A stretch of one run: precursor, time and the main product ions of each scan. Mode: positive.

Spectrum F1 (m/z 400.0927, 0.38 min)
strong (>30%): 70.986 199.103 214.896 240.892 259.029
medium (5-30%): 56.945 57.965 72.017 83.095 86.061 111.021 129.148 184.023 199.978 212.953 213.941 298.831 299.198

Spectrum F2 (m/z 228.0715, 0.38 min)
strong (>30%): 54.968 55.952 83.060 83.966
medium (5-30%): 57.028 59.931 73.049 73.953 81.025 88.060 95.133 199.978
weak (<5%): 123.041 154.147

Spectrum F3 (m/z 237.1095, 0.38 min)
strong (>30%): 57.003 58.887 69.019 81.005 95.043 105.106 109.087 119.095 121.033 122.949 149.076 161.048 177.152 179.084 180.953 209.005 219.072 220.104

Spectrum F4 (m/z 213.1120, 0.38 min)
strong (>30%): 95.104 140.866
medium (5-30%): 54.972 56.934 69.969 71.025 71.973 77.030 86.068 88.098 97.025 98.949 105.145 107.090 141.174 142.165 158.021 186.028

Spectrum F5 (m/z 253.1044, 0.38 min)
strong (>30%): 56.974 95.027 98.940 141.085 197.171 228.964
medium (5-30%): 54.949 69.050 80.991 83.007 97.052 121.132 122.973 137.063 150.954 179.036 207.028 235.146

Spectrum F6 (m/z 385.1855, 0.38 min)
strong (>30%): 221.115 222.152 225.029 226.036 239.025 240.088 244.985
medium (5-30%): 72.965 91.004 149.047 149.946 166.941 218.943 227.090 227.960 262.929 296.184 299.841

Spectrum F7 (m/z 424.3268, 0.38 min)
strong (>30%): 98.951
medium (5-30%): 56.973 254.955 257.223 282.984 364.165 405.975
weak (<5%): 128.971 213.118

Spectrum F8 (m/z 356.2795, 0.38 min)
strong (>30%): 72.980 91.079 92.075 284.959 285.953
medium (5-30%): 56.968 68.904 70.975 74.012 85.030 109.014 113.988 146.944 176.183 177.137 249.303 268.997 269.933

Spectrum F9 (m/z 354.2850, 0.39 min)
strong (>30%): 56.937 58.991 87.003
medium (5-30%): 72.985 88.055 99.078 100.035 101.005 114.943 155.013 159.134 231.253 266.713 301.221 307.990 310.320 336.242 337.290

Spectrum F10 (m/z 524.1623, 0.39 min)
strong (>30%): 91.038 159.146 358.872 429.147 443.921
medium (5-30%): 166.896 215.934 236.886 268.297 280.810 341.002 373.948 382.276 393.677 399.773 400.166 413.196 477.776

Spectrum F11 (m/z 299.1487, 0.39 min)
strong (>30%): 54.984 57.001 83.019 97.130 226.959 252.919 281.044 283.029
medium (5-30%): 85.036 95.111 109.108 111.062 123.145 137.055 141.953 187.151 267.085 285.191

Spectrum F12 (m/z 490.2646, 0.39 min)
strong (>30%): 98.961 313.017
medium (5-30%): 72.982 100.026 133.015 158.968 183.014 216.146 283.816 310.144 359.846 371.103 401.183 401.939 419.135 430.174 462.148 472.376

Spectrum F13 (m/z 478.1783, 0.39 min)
strong (>30%): 148.958 166.967 221.059 223.160 225.038 226.993 239.040 240.086 241.032 297.087 301.055 371.084
medium (5-30%): 150.988 169.056 222.019 298.811 299.178 357.045

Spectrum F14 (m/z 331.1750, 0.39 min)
strong (>30%): 148.971
medium (5-30%): 90.981 98.917 101.038 113.075 129.136 216.196 223.048 229.899 233.114 243.035 261.051 273.004 296.000
weak (<5%): 108.891 185.045 186.960 297.327

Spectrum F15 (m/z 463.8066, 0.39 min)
strong (>30%): 90.957 361.069 361.891 362.300 432.096
medium (5-30%): 93.061 151.054 237.266 246.786 290.919 343.834 354.998 359.923 363.725 383.205 408.786 415.034 426.722

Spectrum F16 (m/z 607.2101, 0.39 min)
strong (>30%): 148.917 220.987 225.036 226.004 238.864 239.965 281.208 295.093 296.107 299.065 300.158 593.425
medium (5-30%): 294.260 355.228 425.809 472.542 535.883 537.203

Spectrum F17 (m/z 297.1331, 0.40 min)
strong (>30%): 54.940 225.084 226.991
medium (5-30%): 56.944 68.986 73.032 81.003 83.090 85.104 90.976 92.929 94.959 97.060 99.115 226.042 229.048 281.218 282.886

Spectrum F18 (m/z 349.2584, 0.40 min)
strong (>30%): 146.980 228.964
medium (5-30%): 56.903 58.921 98.951 119.006 148.882 157.054 270.968 331.312
weak (<5%): 100.031 177.064 246.813 289.059

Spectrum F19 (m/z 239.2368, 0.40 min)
strong (>30%): 56.945 72.994 89.099 91.088 104.970 221.052
medium (5-30%): 58.960 69.077 81.015 95.103 119.040 123.009 125.072 133.155 137.018 149.011 197.128 210.989

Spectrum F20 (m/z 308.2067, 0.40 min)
strong (>30%): 58.896 101.079
medium (5-30%): 72.988 97.044 110.107 115.073 121.979 123.002 125.062 128.927 145.038 159.039 175.854 176.940 244.159 249.088 266.119 290.058

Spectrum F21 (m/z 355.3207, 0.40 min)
strong (>30%): 72.940 91.121 284.952
medium (5-30%): 268.739 269.087
weak (<5%): 56.964

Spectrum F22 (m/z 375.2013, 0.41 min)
strong (>30%): 99.030 288.939 357.202 375.201
medium (5-30%): 57.013 70.985 72.950 90.990 141.862 158.994 168.994 169.951 171.102 184.893 205.255 243.137 253.981 288.282

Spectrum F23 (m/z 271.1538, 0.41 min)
strong (>30%): 54.900 56.994 71.061 81.066 83.054 88.106 97.129 109.062 142.127 173.149 228.983
medium (5-30%): 67.098 69.061 99.013 123.132 159.041 197.132 225.212

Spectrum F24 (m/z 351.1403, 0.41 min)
strong (>30%): 101.045 228.112 230.956
medium (5-30%): 56.987 130.035 144.937 151.134 165.089 173.042 221.135 229.106 230.008 292.248 293.180 296.991 305.087 306.940 333.020

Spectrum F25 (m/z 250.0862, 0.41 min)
strong (>30%): 56.955 58.967 78.956 80.969 88.012 101.049 118.059 161.087 162.010 194.146 203.949 231.917 232.283
medium (5-30%): 69.973 87.049 118.884 176.032 205.823

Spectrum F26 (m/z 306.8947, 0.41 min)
strong (>30%): 121.065 213.108
medium (5-30%): 58.933 91.024 96.980 114.922 145.059 148.936 163.045 184.961 226.857 242.932 289.136
weak (<5%): 81.008 87.111 160.941 230.221 272.218

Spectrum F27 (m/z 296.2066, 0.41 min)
strong (>30%): 225.000 225.977
medium (5-30%): 58.924 73.011 73.992 87.024 90.956 92.075 227.016 227.950
weak (<5%): 56.971

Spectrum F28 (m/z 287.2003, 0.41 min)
strong (>30%): 69.036 99.008 111.101 269.189
medium (5-30%): 54.954 56.913 62.950 81.038 97.098 125.012 160.906 161.912 162.934 170.956 187.162 215.088 217.977 230.992

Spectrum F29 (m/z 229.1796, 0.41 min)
strong (>30%): 100.072
medium (5-30%): 54.975 68.989 88.045 108.043 114.103 115.108
weak (<5%): 83.079 105.130 151.034

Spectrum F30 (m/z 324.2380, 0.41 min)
strong (>30%): 101.067 113.090 115.004 148.974 175.014 248.894
medium (5-30%): 71.023 96.888 99.018 146.998 212.123 218.132 229.025 239.933 244.053 260.195 289.134 306.064

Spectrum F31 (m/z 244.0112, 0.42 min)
strong (>30%): 54.910 83.045 160.016
medium (5-30%): 73.012 84.911 111.947 129.943 157.896 188.043 213.969 216.015 225.960
weak (<5%): 95.040 102.906 116.871 131.868 180.054

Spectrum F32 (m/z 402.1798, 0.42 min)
strong (>30%): 99.050 100.024 222.124 225.059 226.009 239.150 240.081 296.145 299.949
medium (5-30%): 148.997 150.007 167.130 168.062 185.105 220.982 295.101 299.081 314.003

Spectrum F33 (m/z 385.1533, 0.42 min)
strong (>30%): 149.014 223.127 224.954 227.080 241.015 301.089
medium (5-30%): 72.999 91.023 99.014 167.077 221.006 226.085 228.916 239.002 240.205 297.086 298.041 299.079

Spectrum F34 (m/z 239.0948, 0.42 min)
strong (>30%): 44.945 72.984 164.005 221.943
medium (5-30%): 56.998 58.942 85.944 88.083 88.971 91.015 91.885 103.033 105.050 157.956 194.200 194.996 205.202 212.151

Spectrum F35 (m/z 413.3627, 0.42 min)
strong (>30%): 56.978 71.059 85.026 101.139 110.945 129.124 161.022 189.132 229.025 301.000 395.460
medium (5-30%): 83.958 98.933 186.967 203.174 211.114 381.315 392.005

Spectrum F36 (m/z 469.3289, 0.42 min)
strong (>30%): 66.971 114.057 123.017 125.155 127.164 148.993 180.926 184.086 202.086 210.058 255.155 268.166 329.288 392.921 409.097 423.294 451.372 452.136

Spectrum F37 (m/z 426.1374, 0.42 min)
strong (>30%): 203.182
medium (5-30%): 56.985 71.038 121.058 139.131 185.110

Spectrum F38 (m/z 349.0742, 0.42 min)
strong (>30%): 147.040
medium (5-30%): 56.955 59.072 99.079 121.033 123.837 149.165 162.874 198.783 213.214 229.034 245.212 254.924 261.134 270.910 331.153 335.826
weak (<5%): 71.011

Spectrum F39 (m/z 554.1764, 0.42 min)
strong (>30%): 169.142 223.044 225.922 226.969 240.095 241.035 299.032 355.145 357.041 371.190 372.214 426.327
medium (5-30%): 225.111 239.203 284.945 297.017 300.892 368.961

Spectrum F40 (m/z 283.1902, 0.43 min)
strong (>30%): 87.990 142.086

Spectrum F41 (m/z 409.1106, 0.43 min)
strong (>30%): 229.021 229.961 230.268 271.019 271.795 272.107
medium (5-30%): 128.985 203.083 245.124 248.128 250.103 295.905 296.215 297.944 312.792 327.781 363.698 372.007

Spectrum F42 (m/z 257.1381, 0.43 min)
strong (>30%): 56.999 95.041 108.027 122.043 136.016 142.129
medium (5-30%): 54.915 69.101 71.011 80.986 83.016 97.095 109.068 123.162 140.913 173.064 183.082 215.116

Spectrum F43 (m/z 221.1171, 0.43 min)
strong (>30%): 73.020 74.059 91.057 92.028 204.140
medium (5-30%): 86.989 94.993 95.986 111.087 136.967 138.078 194.010 207.950
weak (<5%): 56.965 60.945 74.934 81.111 180.144

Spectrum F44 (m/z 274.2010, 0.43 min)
strong (>30%): 55.037 57.061 69.068 71.071 105.039 118.990 120.901 135.129 137.102 187.060 189.062 190.953 200.936 215.148 229.155 257.153
medium (5-30%): 148.871 164.993

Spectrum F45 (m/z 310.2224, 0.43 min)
strong (>30%): 58.958 101.099
medium (5-30%): 56.949 59.935 68.934 84.078 87.016 97.048 113.028 115.100 117.120 167.979 177.137 181.040 212.035 224.911 234.012 265.245

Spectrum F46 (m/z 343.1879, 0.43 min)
strong (>30%): 72.988 91.059 105.038 163.020 343.184
medium (5-30%): 56.975 75.034 98.971 101.086 123.024 175.053 202.053 219.986 255.232 259.224 285.153 325.199 327.088

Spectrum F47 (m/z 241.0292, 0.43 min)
strong (>30%): 86.037 88.048 114.025 126.168 157.854 158.193 159.933 176.001 213.939 216.102 224.248
medium (5-30%): 56.952 69.090 81.013 143.188 186.048 197.004 233.912

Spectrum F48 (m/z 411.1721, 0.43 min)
strong (>30%): 272.961 327.054 368.987
medium (5-30%): 89.004 154.920 209.846 215.138 231.000 259.067 270.294 315.172 320.761 354.883 357.175 364.847 369.326 383.218 395.097

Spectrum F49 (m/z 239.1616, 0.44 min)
strong (>30%): 72.998 89.040 91.042 105.024 221.129
medium (5-30%): 57.013 58.911 81.030 85.022 95.033 109.105 111.005 123.120 133.051 136.985 164.964 175.091 183.040

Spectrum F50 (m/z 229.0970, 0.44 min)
strong (>30%): 100.043
medium (5-30%): 54.943 69.050 107.996 114.040 115.152
weak (<5%): 150.976

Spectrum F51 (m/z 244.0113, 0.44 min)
strong (>30%): 68.982 115.058 161.977
medium (5-30%): 54.958 83.095 97.064 101.008 109.114 111.074 113.951 122.949 134.050 159.893 163.923 189.987 217.847 218.155 228.759

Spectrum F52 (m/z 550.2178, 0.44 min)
strong (>30%): 150.066 221.852 223.088 223.980 224.952 226.020 227.049 228.092 238.961 240.068 241.021 296.045 297.209 369.939 371.221 372.181
medium (5-30%): 167.985 221.144

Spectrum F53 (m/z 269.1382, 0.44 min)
strong (>30%): 54.913 99.081 99.994
medium (5-30%): 55.928 57.048 70.952 96.979 158.138 158.884
weak (<5%): 69.068 81.057 83.035 85.040 89.088 111.088 132.927

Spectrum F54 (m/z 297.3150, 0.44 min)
strong (>30%): 54.919 56.967 81.050 225.101 227.023
medium (5-30%): 69.046 71.089 73.000 83.081 84.961 91.064 96.960 111.132 226.005 229.015 279.234 282.835 283.187

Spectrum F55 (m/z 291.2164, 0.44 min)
strong (>30%): 56.948
medium (5-30%): 58.974 68.989 81.101 89.089 99.092 118.957 121.028 122.987 136.930 157.150 178.860 197.062 203.025 231.084 245.108 248.851 273.277

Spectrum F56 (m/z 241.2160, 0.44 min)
strong (>30%): 54.970 56.931 70.971 83.064 85.053 95.114 97.096 100.090 106.896 109.085 111.022 114.056 135.089 157.021 159.099 197.061 205.116 223.092

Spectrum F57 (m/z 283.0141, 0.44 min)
strong (>30%): 88.104 142.074
medium (5-30%): 54.903

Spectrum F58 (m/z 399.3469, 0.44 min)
strong (>30%): 57.002 71.104 83.071 88.077 101.055 110.932 129.025 143.043 199.040 200.200 240.932 258.888
medium (5-30%): 54.903 102.042 124.844 175.123 214.947 300.033

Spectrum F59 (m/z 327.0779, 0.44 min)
strong (>30%): 221.078 238.977
medium (5-30%): 57.023 73.010 95.082 98.955 153.044 154.031 225.014 234.097 251.956
weak (<5%): 91.052 97.112

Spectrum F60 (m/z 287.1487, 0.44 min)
strong (>30%): 69.017 99.043 111.073
medium (5-30%): 54.928 57.020 62.961 83.062 124.996 147.145 160.991 162.021 171.049 199.168 202.983 223.127 230.998 268.854 269.296

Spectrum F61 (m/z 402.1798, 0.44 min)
strong (>30%): 71.100 133.008 148.884 150.986 222.217 224.065 224.739 225.083 225.798 226.173 226.886 227.856 296.193 297.079 298.094
medium (5-30%): 98.949 99.906 331.178

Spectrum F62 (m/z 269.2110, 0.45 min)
strong (>30%): 54.933 99.068
medium (5-30%): 57.014 81.056 83.054

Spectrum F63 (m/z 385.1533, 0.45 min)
strong (>30%): 111.072 129.005 146.990 284.892 355.133
medium (5-30%): 57.075 71.062 72.955 91.122 101.036 150.040 222.079 226.047 227.023 240.049 242.176 297.912 302.034

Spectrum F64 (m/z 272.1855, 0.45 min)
strong (>30%): 57.050 70.950 83.099 111.048 255.149
medium (5-30%): 55.080 58.010 71.940 88.119 121.101 142.006 143.049 145.081 148.906 153.095 230.103 254.281 257.007

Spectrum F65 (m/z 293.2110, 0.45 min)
strong (>30%): 100.981
medium (5-30%): 58.951 71.036 95.042 109.147 123.150 148.941 179.042 275.170
weak (<5%): 68.932 125.059 131.051 237.000

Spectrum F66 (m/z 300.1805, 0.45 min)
strong (>30%): 54.914 69.021 71.065 109.137 199.193 282.127 285.943
medium (5-30%): 83.085 86.089 99.000 111.032 123.067 169.218 183.117 191.203 216.160 264.898 284.041

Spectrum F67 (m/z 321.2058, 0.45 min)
strong (>30%): 98.941
medium (5-30%): 71.039 74.985 95.100 100.958 104.904 109.021 110.951 120.898 123.071 137.151 148.982 159.113 219.144 230.996 233.201 285.162 303.241

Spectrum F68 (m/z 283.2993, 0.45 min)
strong (>30%): 88.109 141.965 143.068
medium (5-30%): 54.912 55.948 89.036

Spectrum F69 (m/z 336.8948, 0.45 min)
strong (>30%): 59.007 81.043 86.982 121.092 151.195 173.056 181.066 214.088 265.080 290.919 291.332 308.709
medium (5-30%): 56.915 98.056 153.082 189.010 292.806 301.084

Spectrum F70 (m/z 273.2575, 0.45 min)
strong (>30%): 69.001 83.038 109.021 196.929 215.072 254.971
medium (5-30%): 54.916 56.908 85.056 95.117 111.061 123.119 147.082 171.037 186.971 203.007 226.912 245.287

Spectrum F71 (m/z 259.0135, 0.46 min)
strong (>30%): 54.892 56.931 71.005 99.034 101.074 111.101 129.000 135.132 149.150 158.883 163.136 166.999 175.073 184.877 185.234 203.063 213.096 214.910

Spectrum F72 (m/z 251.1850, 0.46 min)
strong (>30%): 59.012 101.051 196.076 234.160 235.150
medium (5-30%): 56.937 59.939 95.114 95.950 140.061 149.145 149.908 150.974 191.061 192.066 193.131 220.195 224.027

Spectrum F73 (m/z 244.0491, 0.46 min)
strong (>30%): 55.013 73.020 83.039 159.926
medium (5-30%): 84.895 111.968 132.001 157.922 180.228 187.893 216.071 226.104
weak (<5%): 81.058 97.134 141.098 170.107

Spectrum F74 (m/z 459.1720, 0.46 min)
strong (>30%): 72.957 148.924 166.996 221.109 222.003 225.133 225.967 239.093 240.163 296.035 299.076 300.077
medium (5-30%): 91.102 149.969 167.907 227.148 228.994 370.025

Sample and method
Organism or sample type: Homo sapiens
Acquired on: Orbitrap Eclipse
Method: MS/MS in quadrupole linear ion trap
Material: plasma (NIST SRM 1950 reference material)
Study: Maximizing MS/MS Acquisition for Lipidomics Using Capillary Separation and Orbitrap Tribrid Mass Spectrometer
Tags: lipidomics, nanoLC, tribrid instrument
MassIVE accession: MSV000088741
